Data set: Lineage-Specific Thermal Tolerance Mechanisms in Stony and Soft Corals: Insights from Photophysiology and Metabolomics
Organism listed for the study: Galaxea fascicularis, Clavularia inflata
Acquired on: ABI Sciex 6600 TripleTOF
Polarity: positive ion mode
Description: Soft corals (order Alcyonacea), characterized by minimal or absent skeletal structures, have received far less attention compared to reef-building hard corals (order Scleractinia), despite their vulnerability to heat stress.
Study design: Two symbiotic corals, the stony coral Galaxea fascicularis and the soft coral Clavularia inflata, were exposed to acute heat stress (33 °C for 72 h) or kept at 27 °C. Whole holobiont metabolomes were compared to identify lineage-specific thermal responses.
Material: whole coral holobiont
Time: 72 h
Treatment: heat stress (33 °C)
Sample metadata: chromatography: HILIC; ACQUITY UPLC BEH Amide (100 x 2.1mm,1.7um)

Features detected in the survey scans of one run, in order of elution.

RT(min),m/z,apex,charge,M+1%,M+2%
1.31,614.403,1.2e6,-,-,-
1.31,457.331,7.9e5,-,-,-
1.32,584.414,3.7e6,-,-,-
1.32,130.086,3.2e6,-,-,-
1.32,242.284,2.3e6,-,-,-
1.32,384.383,1.4e6,-,-,-
1.32,285.242,1.3e6,-,-,-
1.32,283.227,1.1e6,-,-,-
1.33,734.593,7.5e6,1,56,-
1.33,782.508,7.1e6,1,47,-
1.33,784.524,5.8e6,1,42,18
1.33,562.431,4.0e6,-,-,-
1.33,370.368,3.0e6,-,-,-
1.33,564.236,1.4e6,-,-,-
1.33,162.066,1.0e6,-,-,-
1.33,812.554,1.0e6,-,-,-
1.33,796.444,9.0e5,-,-,-
1.34,732.577,6.1e6,1,46,-
1.34,764.640,2.4e6,1,55,-
1.34,919.792,1.7e6,1,58,-
1.34,587.504,1.4e6,-,-,-
1.34,109.028,1.2e6,-,-,-
1.34,833.573,1.1e6,-,-,-
1.34,286.310,1.1e6,-,-,-
1.34,970.552,8.8e5,-,-,-
1.34,300.290,8.4e5,-,-,-
1.35,110.071,1.2e7,-,-,-
1.35,730.561,2.8e6,1,50,-
1.35,521.456,2.0e6,1,50,-
1.35,738.623,1.6e6,-,-,-
1.35,876.615,1.5e6,-,-,-
1.35,128.082,1.3e6,-,-,-
1.35,263.237,1.3e6,-,-,-
1.35,97.029,1.1e6,-,-,-
1.35,136.062,1.0e6,-,-,-
1.35,166.134,8.6e5,-,-,-
1.35,191.093,8.5e5,-,-,-
1.35,386.363,8.1e5,-,-,-
1.35,331.284,8.0e5,-,-,-
1.36,164.118,2.0e6,-,-,-
1.36,707.565,1.0e6,-,-,-
1.37,954.560,1.6e6,-,-,-
1.37,218.103,1.2e6,-,-,-
1.37,133.101,1.1e6,-,-,-
1.37,342.336,9.7e5,-,-,-
1.37,914.601,9.4e5,-,-,-
1.37,206.091,8.9e5,-,-,-
1.37,97.179,8.8e5,-,-,-
1.37,320.256,8.0e5,-,-,-
1.38,98.071,1.2e7,-,-,-
1.38,96.956,5.4e6,-,-,-
1.38,87.055,4.1e6,-,-,-
1.38,710.593,3.7e6,1,48,-
1.38,97.068,3.1e6,-,-,-
1.38,209.048,2.6e6,-,-,-
1.38,96.081,2.3e6,-,-,-
1.38,891.759,1.2e6,-,-,-
1.38,889.603,1.2e6,-,-,-
1.38,750.548,9.1e5,-,-,-
1.38,183.117,8.5e5,-,-,-
1.39,96.056,8.3e6,-,-,-
1.39,101.071,4.9e6,-,-,-
1.39,139.098,2.9e6,-,-,-
1.39,586.371,2.6e6,-,-,-
1.39,128.107,2.4e6,-,-,-
1.39,706.561,2.0e6,-,-,-
1.39,708.576,1.9e6,-,-,-
1.39,704.546,1.5e6,-,-,-
1.39,888.600,1.3e6,-,-,-
1.39,830.569,1.1e6,-,-,-
1.39,988.563,1.0e6,-,-,-
1.39,682.562,9.2e5,-,-,-
1.39,211.098,8.5e5,-,-,-
1.39,153.077,7.8e5,-,-,-
1.41,290.269,6.8e6,1,17,-
1.41,88.625,3.3e6,-,-,-
1.41,163.123,1.3e6,-,-,-
1.41,178.098,1.3e6,-,-,-
1.41,461.301,1.2e6,-,-,-
1.41,219.174,1.1e6,-,-,-
1.41,179.093,1.0e6,-,-,-
1.41,141.102,9.1e5,-,-,-
1.41,127.039,9.0e5,-,-,-
1.41,147.117,8.3e5,-,-,-
1.41,212.093,8.1e5,-,-,-
1.42,317.211,8.5e6,1,22,-
1.42,111.092,5.7e6,-,-,-
1.42,154.123,3.8e6,-,-,-
1.42,150.103,2.9e6,-,-,-
1.42,149.107,1.2e6,-,-,-
1.42,236.113,1.1e6,-,-,-
1.42,207.138,1.1e6,-,-,-
1.42,227.129,1.1e6,-,-,-
1.42,300.203,1.0e6,-,-,-
1.42,113.107,9.6e5,-,-,-
1.42,560.415,9.5e5,-,-,-
1.42,152.093,8.1e5,-,-,-
1.43,188.092,1.3e7,1,10,-
1.43,335.222,6.4e6,1,25,-
1.43,113.071,3.1e6,-,-,-
1.43,684.578,3.0e6,1,47,-
1.43,86.060,2.3e6,-,-,-
1.43,334.295,1.1e6,-,-,-
1.43,636.470,1.1e6,-,-,-
1.43,912.720,8.2e5,-,-,-
1.44,972.568,8.4e6,1,63,-
1.44,170.081,4.1e6,-,-,-
1.44,114.066,3.2e6,-,-,-
1.44,88.956,3.1e6,-,-,-
1.44,316.321,3.1e6,-,-,-
1.44,135.092,1.6e6,-,-,-
1.44,257.226,1.6e6,-,-,-
1.44,140.082,1.4e6,-,-,-
1.44,112.051,1.1e6,-,-,-
1.44,446.347,9.3e5,-,-,-
1.44,227.104,8.9e5,-,-,-
1.44,166.134,8.6e5,-,-,-
1.45,974.582,1.0e7,1,58,25
1.45,752.564,7.7e6,1,52,19
1.45,81.618,8.6e5,-,-,-
1.45,394.331,8.5e5,-,-,-
1.46,175.087,8.1e6,-,-,-
1.46,947.555,3.1e6,-,-,-
1.46,376.321,2.1e6,-,-,-
1.46,173.107,1.4e6,-,-,-
1.46,75.055,1.4e6,-,-,-
1.46,89.071,1.2e6,-,-,-
1.46,130.061,1.1e6,-,-,-
1.47,554.493,8.6e6,1,41,11
1.47,774.549,5.7e6,1,53,-
1.47,656.547,3.6e6,1,45,-
1.47,236.165,1.6e6,-,-,-
1.47,570.488,1.2e6,-,-,-
1.47,275.237,1.1e6,-,-,-
1.48,280.263,3.2e6,-,-,-
1.48,590.515,1.9e6,-,-,-
1.48,118.061,1.9e6,-,-,-
1.48,928.541,1.5e6,1,47,-
1.48,113.082,1.0e6,-,-,-
1.48,260.237,8.8e5,-,-,-
1.49,558.488,1.1e7,1,45,14
1.49,948.566,7.8e6,1,52,-
1.49,946.552,5.6e6,-,-,-
1.49,847.589,3.4e6,-,-,-
1.49,738.550,3.3e6,1,48,-
1.49,359.294,2.6e6,-,-,-
1.49,811.644,2.1e6,-,-,-
1.49,956.571,1.4e6,-,-,-
1.49,820.617,1.2e6,-,-,-
1.49,417.297,1.1e6,-,-,-
1.49,522.467,1.1e6,-,-,-
1.50,88.514,9.0e6,-,-,-
1.50,760.533,3.9e6,1,47,-
1.50,161.082,3.4e6,-,-,-
1.50,540.478,3.0e6,1,44,-
1.50,576.498,1.4e6,-,-,-
1.50,706.526,1.3e6,-,-,-
1.50,534.400,1.2e6,-,-,-
1.50,88.737,1.2e6,-,-,-
1.50,299.079,1.0e6,-,-,-
1.51,88.625,4.4e6,-,-,-
1.51,89.068,3.1e6,-,-,-
1.51,930.556,1.5e6,1,60,-
1.51,834.578,1.2e6,-,-,-
1.53,102.066,8.1e5,-,-,-
1.53,187.112,8.1e5,-,-,-
1.54,846.585,5.7e6,-,-,-
1.54,100.051,3.3e6,-,-,-
1.54,375.214,2.3e6,-,-,-
1.54,370.259,2.2e6,-,-,-
1.54,796.524,1.6e6,-,-,-
1.54,86.071,9.5e5,-,-,-
1.55,165.113,2.3e6,-,-,-
1.55,635.467,2.2e6,-,-,-
1.55,826.614,2.2e6,-,-,-
1.55,829.640,1.8e6,-,-,-
1.55,163.087,1.5e6,-,-,-
1.55,107.060,1.4e6,-,-,-
1.55,952.596,1.4e6,-,-,-
1.55,180.113,1.1e6,-,-,-
1.55,804.585,1.1e6,-,-,-
1.55,149.096,9.7e5,-,-,-
1.55,267.211,9.6e5,-,-,-
1.55,840.538,9.4e5,-,-,-
1.55,337.274,9.4e5,-,-,-
1.55,990.578,9.1e5,-,-,-
1.55,313.162,8.7e5,-,-,-
1.56,406.353,6.1e6,1,24,-
1.56,103.050,1.6e6,-,-,-
1.56,951.507,1.1e6,-,-,-
1.56,957.572,9.6e5,-,-,-
1.56,154.109,9.4e5,-,-,-
1.56,190.097,9.4e5,-,-,-
1.56,144.982,8.0e5,-,-,-
1.57,799.631,6.1e6,-,-,-
1.57,609.452,2.0e6,-,-,-
1.57,126.091,1.8e6,-,-,-
1.57,848.595,1.6e6,-,-,-
1.57,88.076,1.3e6,-,-,-
1.57,121.101,9.8e5,-,-,-
